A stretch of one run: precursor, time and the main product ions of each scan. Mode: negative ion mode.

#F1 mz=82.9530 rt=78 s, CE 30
mz = { 66.9581,82.9530 };
abundance = { 4,100 };

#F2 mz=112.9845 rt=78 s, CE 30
mz = { 68.9946,97.9293,112.9846 };
abundance = { 100,25,7 };

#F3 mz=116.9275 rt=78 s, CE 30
mz = { 71.0491,99.9247,116.9276 };
abundance = { 3,11,100 };

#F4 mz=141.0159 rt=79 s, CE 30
mz = { 59.0127,80.9642,141.0197 };
abundance = { 100,10,23 };

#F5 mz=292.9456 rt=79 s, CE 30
mz = { 232.9243,274.8808 };
abundance = { 18,100 };

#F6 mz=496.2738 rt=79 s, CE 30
mz = { 413.8242,414.8315,435.8058,436.8033,496.2737 };
abundance = { 3,2,2,1,100 };

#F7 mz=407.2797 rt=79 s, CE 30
mz = { 406.7427,407.2798 };
abundance = { 1,100 };

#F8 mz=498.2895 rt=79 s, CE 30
mz = { 497.5693,498.2894 };
abundance = { 1,100 };

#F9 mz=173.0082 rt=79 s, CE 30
mz = { 154.9464 };
abundance = { 100 };

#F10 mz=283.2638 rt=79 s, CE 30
mz = { 283.1103,283.1548,283.2639 };
abundance = { 2,1,100 };

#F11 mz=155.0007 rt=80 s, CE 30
mz = { 59.0127 };
abundance = { 100 };

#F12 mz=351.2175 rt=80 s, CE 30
mz = { 61.9872,255.2326,269.2123,269.2479,273.1949,274.8808,292.8911,332.8445,333.2073,351.2175 };
abundance = { 1,13,1,1,3,2,2,1,1,100 };

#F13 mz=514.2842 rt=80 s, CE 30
mz = { 514.2843 };
abundance = { 100 };

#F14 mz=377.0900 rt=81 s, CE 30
mz = { 61.9872,96.9591,124.0063,194.9391,228.1574,233.9239,254.1224,274.8808,277.8765,292.8913,295.8880,314.8728,317.8689,360.1485 };
abundance = { 100,29,46,8,9,9,10,89,34,81,19,61,42,10 };

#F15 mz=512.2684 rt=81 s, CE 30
mz = { 512.2685 };
abundance = { 100 };

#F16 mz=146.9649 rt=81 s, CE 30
mz = { 61.9872 };
abundance = { 100 };

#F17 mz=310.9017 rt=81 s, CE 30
mz = { 274.8808,292.8913 };
abundance = { 100,56 };

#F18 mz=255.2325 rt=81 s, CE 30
mz = { 99.0076,154.9465,172.9572,176.9287,194.9392,236.8956,255.2328 };
abundance = { 1,11,11,1,2,1,100 };

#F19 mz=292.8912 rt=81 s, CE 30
mz = { 232.9244,274.8809,292.8915 };
abundance = { 17,100,23 };

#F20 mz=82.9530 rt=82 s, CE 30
mz = { 66.9581,82.9530 };
abundance = { 4,100 };

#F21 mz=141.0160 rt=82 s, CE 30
mz = { 59.0127,80.9641,141.0198 };
abundance = { 100,31,24 };

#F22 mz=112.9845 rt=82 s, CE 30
mz = { 68.9947,97.9294,112.9846 };
abundance = { 100,10,8 };

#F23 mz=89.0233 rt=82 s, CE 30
mz = { 60.9920,62.0026,71.0128,87.0078,89.0234 };
abundance = { 1,1,3,2,100 };

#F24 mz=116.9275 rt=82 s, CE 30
mz = { 71.0491,99.9247,116.9275 };
abundance = { 4,10,100 };

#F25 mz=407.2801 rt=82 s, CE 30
mz = { 61.9871,407.2801 };
abundance = { 1,100 };

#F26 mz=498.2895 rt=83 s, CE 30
mz = { 497.5696,498.2895 };
abundance = { 1,100 };

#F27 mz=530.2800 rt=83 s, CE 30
mz = { 61.9872,66.0380,85.8853,103.0819,122.9746,283.0211,315.9791,330.7060,345.1622,368.0326,413.8248,448.1391,501.0287,530.2802 };
abundance = { 3,2,3,2,24,3,2,3,2,2,3,3,3,100 };

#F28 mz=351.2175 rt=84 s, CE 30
mz = { 61.9871,255.2327,269.2483,273.1945,274.8805,292.8914,332.8456,333.2066,351.2174 };
abundance = { 1,14,1,3,2,1,1,1,100 };

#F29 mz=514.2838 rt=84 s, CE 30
mz = { 513.5347,514.2842 };
abundance = { 1,100 };

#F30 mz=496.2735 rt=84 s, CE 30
mz = { 413.8241,414.8315,435.8059,436.8040,496.2737 };
abundance = { 2,2,2,1,100 };

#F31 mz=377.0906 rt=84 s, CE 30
mz = { 61.9872,96.9589,124.0063,194.9394,228.1650,274.8805,275.8797,277.8760,292.8914,295.8884,314.8732,317.8686,335.8802,360.1482 };
abundance = { 100,42,71,11,9,96,8,29,88,19,66,49,8,15 };

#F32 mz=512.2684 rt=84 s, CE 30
mz = { 511.5240,512.2684 };
abundance = { 1,100 };

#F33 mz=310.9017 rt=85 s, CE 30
mz = { 274.8809,292.8914 };
abundance = { 100,58 };

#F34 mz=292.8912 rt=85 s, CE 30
mz = { 232.9244,274.8808,292.8913 };
abundance = { 18,100,23 };

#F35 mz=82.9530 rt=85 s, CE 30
mz = { 66.9582,82.9532 };
abundance = { 3,100 };

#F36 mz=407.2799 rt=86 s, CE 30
mz = { 61.9872,212.0019,407.2801 };
abundance = { 1,1,100 };

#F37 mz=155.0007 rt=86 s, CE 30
mz = { 59.0127 };
abundance = { 100 };

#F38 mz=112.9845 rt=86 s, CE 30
mz = { 68.9946,112.9846 };
abundance = { 100,6 };

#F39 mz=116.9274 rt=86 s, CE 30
mz = { 71.0491,99.9247,116.9276 };
abundance = { 6,10,100 };

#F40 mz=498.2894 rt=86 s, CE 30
mz = { 497.5677,498.2895 };
abundance = { 1,100 };

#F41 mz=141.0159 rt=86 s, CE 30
mz = { 59.0127,80.9641,141.0197 };
abundance = { 100,50,19 };

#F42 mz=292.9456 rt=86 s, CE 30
mz = { 232.9243,274.8807 };
abundance = { 19,100 };

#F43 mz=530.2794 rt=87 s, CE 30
mz = { 51.9151,54.0219,87.0405,101.1350,107.0614,122.9747,125.1055,165.8251,184.8532,413.8226,431.2344,448.1371,512.4216,530.2797 };
abundance = { 2,2,2,2,2,19,2,2,2,2,2,3,2,100 };

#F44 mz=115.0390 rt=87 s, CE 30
mz = { 71.0127,71.0490,89.0135,97.9303,115.0390 };
abundance = { 28,47,52,81,100 };

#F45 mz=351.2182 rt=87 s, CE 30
mz = { 61.9873,96.9591,255.2327,269.2125,269.2487,273.1951,274.8810,292.8912,314.8741,332.8442,333.2070,351.2176 };
abundance = { 1,1,13,1,1,3,1,2,1,1,1,100 };

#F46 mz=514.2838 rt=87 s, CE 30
mz = { 514.2844 };
abundance = { 100 };

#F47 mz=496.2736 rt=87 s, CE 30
mz = { 61.9872,413.8242,414.8323,435.8063,496.2738 };
abundance = { 1,2,2,1,100 };

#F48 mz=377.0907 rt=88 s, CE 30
mz = { 61.9872,96.9591,124.0063,194.9396,233.9238,274.8808,277.8769,282.2524,292.8915,295.8868,314.8731,317.8692,335.8808,360.1483 };
abundance = { 84,44,52,10,8,100,30,7,65,19,53,32,7,11 };

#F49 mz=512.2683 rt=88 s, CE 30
mz = { 512.2684 };
abundance = { 100 };

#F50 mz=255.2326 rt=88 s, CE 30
mz = { 99.0077,154.9465,172.9572,176.9284,194.9393,236.8960,255.2327 };
abundance = { 1,10,11,1,1,1,100 };

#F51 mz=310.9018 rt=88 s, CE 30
mz = { 274.8808,292.8913 };
abundance = { 100,57 };

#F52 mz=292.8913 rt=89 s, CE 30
mz = { 232.9244,274.8808,292.8914 };
abundance = { 18,100,24 };

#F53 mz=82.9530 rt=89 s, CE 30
mz = { 66.9581,82.9531 };
abundance = { 4,100 };

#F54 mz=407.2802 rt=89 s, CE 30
mz = { 59.0127,61.9873,227.8256,254.9071,389.2543,407.2801 };
abundance = { 1,1,1,1,1,100 };

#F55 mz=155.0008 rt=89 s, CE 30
mz = { 59.0127 };
abundance = { 100 };

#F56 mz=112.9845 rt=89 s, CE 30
mz = { 68.9946,112.9845 };
abundance = { 100,8 };

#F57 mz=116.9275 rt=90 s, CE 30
mz = { 71.0491,99.9247,116.9275 };
abundance = { 8,11,100 };

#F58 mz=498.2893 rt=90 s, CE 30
mz = { 498.2894 };
abundance = { 100 };

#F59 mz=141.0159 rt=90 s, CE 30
mz = { 59.0127,80.9641,141.0197 };
abundance = { 100,25,31 };

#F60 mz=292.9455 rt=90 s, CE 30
mz = { 232.9243,274.8808 };
abundance = { 17,100 };

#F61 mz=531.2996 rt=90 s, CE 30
mz = { 81.0350,87.8980,122.9748,166.9079,409.6516,448.1393,508.1979 };
abundance = { 11,11,100,11,12,14,13 };

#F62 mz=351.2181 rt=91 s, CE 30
mz = { 61.9872,255.2327,269.2486,273.1945,274.8804,292.8915,314.8731,332.8439,333.2068,351.2175 };
abundance = { 1,16,1,3,2,1,1,2,1,100 };

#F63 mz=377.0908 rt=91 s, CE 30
mz = { 61.9872,96.9590,124.0064,194.9392,232.9243,233.9238,274.8808,277.8768,292.8913,295.8871,314.8732,316.8711,317.8695,360.1487 };
abundance = { 96,57,43,10,9,13,100,24,68,17,62,7,37,14 };

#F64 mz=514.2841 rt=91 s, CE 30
mz = { 514.2844 };
abundance = { 100 };

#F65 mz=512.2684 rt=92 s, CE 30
mz = { 512.2687 };
abundance = { 100 };

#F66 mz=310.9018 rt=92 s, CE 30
mz = { 274.8810,292.8915 };
abundance = { 100,55 };

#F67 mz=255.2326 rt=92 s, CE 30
mz = { 99.0079,154.9465,172.9572,176.9283,194.9390,236.8956,255.2328 };
abundance = { 1,8,9,1,1,1,100 };

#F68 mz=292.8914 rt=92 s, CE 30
mz = { 232.9244,274.8809,292.8914 };
abundance = { 18,100,23 };

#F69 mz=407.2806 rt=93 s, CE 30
mz = { 59.0126,61.9872,389.2544,407.2802 };
abundance = { 1,1,1,100 };

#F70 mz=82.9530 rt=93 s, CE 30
mz = { 66.9581,82.9531 };
abundance = { 4,100 };

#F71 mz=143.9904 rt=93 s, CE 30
mz = { 61.9872,105.0404,121.1055 };
abundance = { 100,4,5 };

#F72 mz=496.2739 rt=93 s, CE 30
mz = { 61.9873,413.8243,414.8304,435.8061,496.2738 };
abundance = { 1,2,1,2,100 };

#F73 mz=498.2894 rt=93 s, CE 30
mz = { 497.5659,498.2893 };
abundance = { 1,100 };

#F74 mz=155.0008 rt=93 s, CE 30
mz = { 59.0127 };
abundance = { 100 };

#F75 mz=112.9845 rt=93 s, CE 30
mz = { 68.9946,112.9844 };
abundance = { 100,7 };

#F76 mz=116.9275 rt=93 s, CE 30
mz = { 71.0491,99.9247,116.9275 };
abundance = { 8,10,100 };

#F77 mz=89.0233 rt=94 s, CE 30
mz = { 62.0024,71.0126,87.0075,89.0234 };
abundance = { 1,2,2,100 };

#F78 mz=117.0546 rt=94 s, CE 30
mz = { 71.0492,99.9248,117.0547 };
abundance = { 78,100,87 };

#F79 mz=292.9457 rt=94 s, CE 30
mz = { 232.9244,274.8808 };
abundance = { 16,100 };

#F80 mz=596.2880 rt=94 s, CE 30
mz = { 498.2887,514.2841 };
abundance = { 5,100 };

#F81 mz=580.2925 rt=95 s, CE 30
mz = { 498.2896 };
abundance = { 100 };

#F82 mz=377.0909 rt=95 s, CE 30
mz = { 61.9872,96.9591,124.0064,194.9391,232.9243,233.9242,274.8807,277.8773,292.8912,295.8888,314.8728,317.8689,359.8582,360.1472 };
abundance = { 60,26,18,4,4,5,100,7,71,5,14,12,8,5 };

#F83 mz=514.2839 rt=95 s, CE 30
mz = { 514.2842 };
abundance = { 100 };

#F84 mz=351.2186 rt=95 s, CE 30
mz = { 61.9872,146.9650,255.2325,269.2119,269.2480,273.1949,274.8803,292.8909,308.8519,332.8440,333.2071,351.2174 };
abundance = { 3,1,21,1,2,4,3,3,1,2,2,100 };

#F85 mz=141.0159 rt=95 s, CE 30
mz = { 59.0127,74.0169,80.9640,109.1197,141.0197 };
abundance = { 100,4,8,4,61 };

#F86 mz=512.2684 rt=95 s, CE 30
mz = { 511.5143,512.2684 };
abundance = { 1,100 };

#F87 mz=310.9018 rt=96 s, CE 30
mz = { 274.8807,292.8913 };
abundance = { 100,57 };

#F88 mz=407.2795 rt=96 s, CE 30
mz = { 61.9872,152.9950,166.8880,194.9392,205.0135,232.9242,407.2801 };
abundance = { 1,1,1,1,1,1,100 };

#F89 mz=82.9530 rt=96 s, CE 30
mz = { 66.9581,82.9531 };
abundance = { 4,100 };

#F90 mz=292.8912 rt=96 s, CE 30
mz = { 232.9244,274.8809,292.8914 };
abundance = { 16,100,24 };

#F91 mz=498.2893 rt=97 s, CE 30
mz = { 497.5667,498.2896 };
abundance = { 1,100 };

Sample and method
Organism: Mus musculus
Instrument: Thermo Q Exactive HF-X Orbitrap
This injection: extract: acetonitrile/methanol/water 4/4/2; material: Liver; method: HILIC negative mode; genotype: wild type; treatment: fed (control); chromatography: HILIC; Merck ZIC-HILIC (2.1x100 mm, 3.5 μm)
Project: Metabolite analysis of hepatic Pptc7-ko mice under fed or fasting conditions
